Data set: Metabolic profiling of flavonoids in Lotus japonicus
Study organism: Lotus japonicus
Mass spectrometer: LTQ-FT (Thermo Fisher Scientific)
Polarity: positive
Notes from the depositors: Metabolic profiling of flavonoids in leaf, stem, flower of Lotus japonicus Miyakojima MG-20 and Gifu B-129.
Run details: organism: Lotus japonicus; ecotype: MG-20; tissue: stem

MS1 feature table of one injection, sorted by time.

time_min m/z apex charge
24.73 609.2614 1.3e4 1
24.75 483.2334 2.3e4 1
24.76 1305.7827 1.5e4 -
24.76 821.4049 8.6e3 2
24.78 411.2487 1.2e4 -
24.78 304.6404 1.2e4 2
24.78 651.2233 1.0e4 -
24.78 667.1955 9.8e3 -
24.78 675.1893 9.6e3 -
24.78 409.1812 9.3e3 1
24.78 1139.6487 8.7e3 1
24.79 464.2025 1.9e4 1
24.81 877.2861 1.4e4 1
24.81 825.2050 1.2e4 -
24.81 804.2265 1.1e4 -
24.83 550.2027 1.7e4 1
24.83 454.2990 1.5e4 -
24.83 304.6411 1.3e4 2
24.83 1306.7862 1.2e4 -
24.83 399.6280 1.1e4 2
24.83 479.1185 8.7e3 -
24.83 615.2394 8.6e3 -
24.84 584.1581 3.4e4 1
24.84 260.1125 1.3e4 -
24.84 781.2443 1.3e4 -
24.86 817.2651 3.6e4 1
24.86 993.2965 1.8e4 1
24.86 383.1336 1.1e4 2
24.86 789.2076 1.0e4 1
24.89 308.0004 1.7e4 -
24.91 730.3022 1.1e4 1
24.94 448.1937 3.0e4 1
24.94 271.1877 1.8e4 -
24.94 297.5823 1.2e4 -
24.96 803.2232 2.7e4 -
24.96 249.2058 1.3e4 -
24.96 260.1125 9.8e3 -
24.98 784.1492 9.9e3 1
25.01 706.2125 1.4e4 1
25.04 635.1577 3.4e4 1
25.04 297.5831 1.8e4 2
25.04 569.2338 8.4e3 -
25.06 376.0379 2.6e4 1
25.06 309.9975 1.7e4 -
25.06 433.1127 8.7e3 1
25.08 260.1127 1.4e4 -
25.09 308.0004 1.8e4 -
25.09 1189.3221 1.3e4 -
25.09 798.1650 9.8e3 1
25.11 271.1877 2.1e4 1
25.11 382.1706 8.6e3 -
25.13 445.1781 2.3e4 2
25.13 387.1260 1.9e4 1
25.13 889.3482 1.5e4 1
25.14 643.1500 1.6e4 1
25.14 597.1716 1.2e4 -
25.14 576.1488 1.1e4 -
25.14 306.5884 1.1e4 -
25.16 825.2052 9.3e3 1
25.18 249.2058 1.6e4 -
25.20 803.2232 3.5e4 1
25.23 260.1126 1.1e4 -
25.26 271.1878 2.0e4 1
25.26 615.1820 8.4e3 -
25.31 235.1803 1.7e4 -
25.31 249.2057 1.3e4 1
25.40 331.1022 9.4e3 -
25.43 297.5831 1.4e4 2
25.47 376.0379 2.7e4 -
25.47 308.0004 1.4e4 -
25.48 235.1802 1.7e4 -
25.48 798.1653 8.5e3 1
25.50 365.1203 8.5e3 -
25.55 271.1877 1.4e4 -
25.55 405.0224 1.2e4 -
25.55 815.9906 8.7e3 -
25.57 376.0379 3.0e4 -
25.57 378.0349 2.9e4 -
25.57 816.9840 2.5e4 1
25.57 521.2014 1.7e4 1
25.57 249.2058 1.5e4 -
25.57 389.0502 1.4e4 -
25.57 1118.7206 1.0e4 -
25.57 413.0168 8.8e3 -
25.59 540.6119 1.1e4 -
25.59 363.1397 9.0e3 -
25.60 309.9975 1.8e4 -
25.62 935.4016 1.6e4 2
25.64 260.1127 1.2e4 -
25.66 643.1500 1.8e4 1
25.66 452.1861 1.0e4 2
25.67 883.2070 2.5e4 1
25.67 304.6405 9.0e3 2
25.71 387.1260 2.8e4 1
25.71 308.0005 1.7e4 -
25.72 382.1707 1.1e4 -
25.84 530.2818 2.0e4 1
25.86 401.1488 1.7e4 1
25.90 260.1126 1.0e4 -
25.92 718.2911 1.6e4 1
25.93 235.1803 2.0e4 -
25.95 499.1443 2.5e4 1
25.97 514.2867 1.3e4 1
25.97 723.2464 1.1e4 1
25.97 434.2307 9.0e3 2
25.98 578.3037 1.1e4 3
26.10 308.0003 1.9e4 1
26.10 249.2058 1.6e4 -
26.14 271.1878 2.0e4 -
26.14 540.9465 1.1e4 -
26.17 649.1370 2.1e4 1
26.17 249.2058 1.4e4 1
26.19 743.2022 1.2e4 1
26.24 271.1877 2.1e4 -
26.29 260.1127 1.3e4 -
26.31 870.2652 1.7e4 1
26.34 376.0379 3.1e4 1
26.34 308.0004 1.8e4 -
26.34 876.2547 1.6e4 1
26.34 811.1894 1.2e4 1
26.39 271.1877 1.8e4 1
26.39 479.0818 1.4e4 -
26.41 483.1494 1.5e4 -
26.41 497.0923 9.0e3 -
26.41 457.1118 8.7e3 -
26.44 376.0378 2.8e4 -
26.44 919.2700 1.4e4 1
26.48 1028.3851 3.7e4 1
26.48 935.2651 9.9e3 -
26.48 501.0637 8.7e3 -
26.50 271.1878 2.1e4 1
26.50 249.2058 1.6e4 -
26.51 600.1377 9.4e3 1
26.51 543.2643 8.8e3 -
26.53 378.0349 2.7e4 -
26.53 235.1803 2.2e4 1
26.53 309.9975 1.8e4 -
26.58 811.1895 3.8e4 1
26.58 465.1026 2.2e4 1
26.58 394.6045 1.5e4 2
26.62 680.2691 2.6e4 1
26.62 858.2653 1.2e4 1
26.63 449.1076 1.0e4 1
26.65 649.1372 2.4e4 1
26.67 313.5780 1.4e4 2
26.67 935.2653 1.3e4 1
26.68 363.1351 1.0e4 1
26.70 876.2548 3.8e4 1
26.70 745.1381 1.2e4 1
26.72 753.1322 9.8e3 -
26.72 713.2009 9.3e3 -
26.74 308.0004 1.9e4 -
26.75 828.2549 1.4e4 1
26.79 271.1878 2.0e4 -
26.81 536.1969 1.6e4 -
26.81 304.6408 8.7e3 -
26.82 260.1126 1.1e4 -
26.85 308.0003 1.8e4 -
26.85 538.1551 1.2e4 1
26.87 376.0379 2.9e4 -
26.87 271.1877 2.0e4 -
26.87 741.2230 1.3e4 1
26.87 597.1799 1.1e4 -
26.89 411.2223 1.7e4 1
26.89 433.2042 8.6e3 -
26.90 434.2018 2.5e4 1
26.90 399.1648 1.1e4 -
26.95 657.1656 3.0e4 1
26.99 297.5817 1.6e4 -
27.02 235.1803 2.0e4 1
27.04 579.1705 1.8e4 1
27.04 306.5870 8.3e3 2
27.05 376.1600 2.3e4 1
27.05 1042.4002 2.0e4 1
27.05 309.9975 1.7e4 -
27.05 381.1154 1.5e4 1
27.07 406.2071 1.0e4 -
27.09 411.1623 1.1e4 1
27.12 249.2058 1.9e4 1
27.12 260.1126 1.2e4 -
27.14 235.1802 2.1e4 1
27.15 803.2233 9.3e3 1
27.17 763.2046 1.0e4 1
27.19 642.2211 2.2e4 1
27.21 883.2071 1.0e4 1
27.22 271.1878 2.3e4 -
27.26 635.1578 3.4e4 1
27.26 421.1750 1.4e4 1
27.27 618.1506 1.8e4 -
27.27 489.1000 1.4e4 1
27.27 467.1182 9.0e3 1
27.27 872.2812 8.4e3 1
27.29 513.2176 2.7e4 1
27.29 235.1803 1.8e4 -
27.29 1189.3228 1.2e4 -
27.29 306.5884 1.1e4 2
27.31 249.2058 1.6e4 1
27.34 235.1803 1.7e4 -
27.36 596.1564 1.1e4 -
27.36 675.2028 9.4e3 -
27.39 309.9975 1.8e4 -
27.41 1203.4373 1.1e4 -
27.41 772.3163 9.3e3 1
27.41 615.1820 8.5e3 -
27.42 271.1877 2.0e4 -
27.42 308.0004 1.8e4 -
27.42 803.2231 1.4e4 -
27.42 368.0897 1.1e4 -
27.42 489.6128 1.0e4 -
27.44 597.1446 3.0e4 1
27.46 411.1372 2.9e4 -
27.47 980.2629 1.1e4 1
27.49 378.0350 3.1e4 -
27.49 389.1553 1.7e4 -
27.49 545.6256 1.3e4 2
27.49 364.1405 8.6e3 -
27.50 962.2527 2.6e4 1
27.50 834.7183 2.5e4 2
27.50 368.0905 2.5e4 -
27.50 708.2454 2.4e4 1
27.50 735.1830 2.3e4 1
27.50 297.5831 2.2e4 2
27.50 757.1275 2.1e4 1
27.50 729.1657 2.1e4 1
27.50 308.0003 1.9e4 -
27.50 715.1767 1.8e4 1
27.50 691.2187 1.7e4 1
27.50 744.1304 1.6e4 -
27.50 577.1549 1.6e4 -
27.50 433.1128 1.4e4 -
27.50 662.1653 1.4e4 2
27.50 594.1538 1.2e4 -
27.50 306.5894 9.2e3 -
27.50 718.1779 9.0e3 2
27.50 1074.2696 8.4e3 -
27.50 304.6406 8.3e3 2
27.52 346.1092 3.6e4 -
27.52 537.6394 3.0e4 2
27.52 365.0866 1.4e4 -
27.52 612.2106 9.9e3 -
27.54 235.1803 2.2e4 -
27.54 923.7418 1.1e4 -
27.55 800.1819 2.6e4 1
27.55 919.2705 1.7e4 1
27.55 384.0691 1.2e4 -
27.55 260.1126 9.1e3 -
27.57 751.1895 2.7e4 2
27.57 449.0997 1.7e4 -
27.57 1156.2646 1.1e4 1
27.58 1140.3012 3.5e4 1
27.58 1180.2324 1.7e4 1
27.58 578.6369 1.6e4 2
27.58 297.5839 1.6e4 -
27.58 309.9976 1.5e4 -
27.58 1179.3729 9.1e3 1
27.60 1172.2378 2.3e4 1
27.60 964.7397 2.0e4 2
27.60 811.1692 1.7e4 -
27.60 1368.3749 1.4e4 1
27.62 449.1008 3.5e4 1
27.62 258.0749 2.6e4 -
27.62 258.0712 2.0e4 -
27.62 387.6103 1.9e4 -
27.62 224.5545 1.5e4 2
27.62 224.5534 1.1e4 2
27.62 305.5818 9.9e3 2
27.62 303.0497 9.4e3 -
27.63 397.5984 2.0e4 2
27.63 297.5847 1.2e4 -
27.63 1098.3232 1.1e4 -
27.63 260.1127 9.2e3 -
27.65 854.2713 3.6e4 1
27.65 257.7331 1.1e4 -
27.65 565.1549 1.0e4 -
27.67 1367.3715 2.2e4 -
27.67 406.2068 1.2e4 -
27.67 817.1775 1.1e4 -
27.68 376.0380 3.2e4 -
27.68 271.1879 2.3e4 -
27.68 1178.3701 1.7e4 -
27.68 800.6750 1.5e4 2
27.68 642.2216 1.1e4 -
27.68 411.1626 8.4e3 -
27.68 804.1701 8.4e3 2
27.71 1389.3533 1.7e4 1
27.71 703.1628 8.5e3 2
27.73 381.1327 2.4e4 -
27.73 386.0881 1.4e4 1
27.75 447.1105 9.6e3 -
27.76 426.5972 1.2e4 -
27.76 1407.3636 1.1e4 1
27.76 773.2647 8.8e3 1
27.76 784.2041 8.6e3 -
27.78 271.1879 2.0e4 -
27.78 249.2059 1.7e4 -
27.78 772.3167 9.5e3 1
27.78 936.2693 8.4e3 -
27.80 1178.2898 2.4e4 2
27.80 800.1726 2.2e4 -
27.80 1097.3191 2.1e4 1
27.80 1381.4860 1.7e4 1
27.80 305.5811 1.1e4 -
27.80 397.5939 1.0e4 1
27.80 672.1333 1.0e4 -
27.80 772.7234 9.6e3 -
27.80 881.1325 9.2e3 -
27.80 1197.0191 8.9e3 2
27.81 258.0734 2.9e4 -
27.81 449.1008 2.8e4 -
27.81 258.0717 2.6e4 -
27.81 309.9976 2.1e4 -
27.81 772.7118 1.7e4 1
27.81 783.7033 9.8e3 1
27.83 235.1804 2.3e4 -
27.83 935.2662 2.1e4 -
27.83 827.1329 1.3e4 -
27.83 835.1268 1.0e4 1
27.83 792.1647 9.6e3 2
27.84 674.1306 1.3e4 -
27.86 812.9903 3.0e4 1
27.88 476.1764 1.6e4 1
27.88 1196.5168 8.7e3 -
27.89 1090.2686 2.1e4 1
27.89 308.0006 1.8e4 -
27.89 537.6522 1.8e4 2
27.89 669.2205 1.3e4 2
27.89 1098.2641 9.0e3 1
27.91 613.1630 1.2e4 -
27.92 406.2071 1.7e4 -
27.92 260.1127 8.7e3 -
27.94 549.2627 2.0e4 1
27.94 249.2059 1.7e4 -
27.94 611.2333 8.5e3 -
27.96 786.3318 1.2e4 1
27.96 398.2019 1.2e4 -
27.97 376.0380 3.1e4 -
27.97 286.1259 2.3e4 1
27.97 411.1624 1.7e4 -
27.97 770.1702 8.9e3 -
28.01 414.6859 1.4e4 2
28.01 459.1542 8.4e3 -
28.02 772.3162 1.8e4 1
28.02 531.1751 1.1e4 -
28.06 308.0004 1.8e4 -
28.07 635.1579 1.6e4 -
28.07 249.2058 1.6e4 -
28.09 627.1552 3.6e4 1
28.09 616.2642 1.8e4 1
28.09 389.2169 1.6e4 1
28.09 649.1373 1.2e4 1
28.18 271.1878 2.0e4 -
28.19 378.0351 3.0e4 -
28.19 384.2227 1.2e4 -
28.21 376.0379 3.0e4 -
28.21 389.1781 1.2e4 -
28.24 433.1671 1.7e4 2
28.24 616.1439 1.3e4 -
28.26 1124.6360 1.0e4 -
28.28 786.3318 1.1e4 1
28.29 264.1440 3.3e4 1
28.29 286.1259 9.8e3 -
28.31 406.2070 3.1e4 1
28.31 561.8393 1.2e4 2
28.33 411.1624 3.4e4 1
28.34 889.2598 1.9e4 1
28.34 405.2077 8.7e3 2
28.36 757.2180 1.9e4 1
28.36 772.3164 1.8e4 1
28.36 451.1284 1.1e4 2
28.36 627.1554 1.1e4 -
28.36 462.1195 8.9e3 2
28.38 271.1878 2.1e4 -
28.38 370.1107 9.6e3 -
28.39 365.1554 2.2e4 1
28.41 249.2058 1.8e4 -
28.41 383.1675 1.7e4 -
28.43 370.1107 1.1e4 -
28.45 641.1707 1.5e4 1
28.50 308.0004 1.8e4 -
28.55 378.0348 2.7e4 1
28.55 786.3318 1.3e4 1
28.55 908.2419 1.2e4 -
28.57 422.1953 3.0e4 1
28.57 886.2600 1.5e4 1
28.60 305.5781 1.4e4 2
28.60 506.1865 9.2e3 -
28.62 305.5805 3.0e4 2
28.62 1243.2935 2.1e4 1
28.62 309.9975 1.7e4 -
28.63 886.2964 1.1e4 1
28.65 449.1076 2.7e4 1
28.65 540.9465 8.9e3 -
28.67 787.2283 1.6e4 1
28.68 422.6176 2.5e4 2
28.68 235.1803 2.0e4 -
28.68 433.6088 1.2e4 2
28.68 562.1256 1.1e4 -
28.68 422.6127 1.0e4 2
28.70 653.2596 2.0e4 1
28.70 327.1334 1.9e4 2
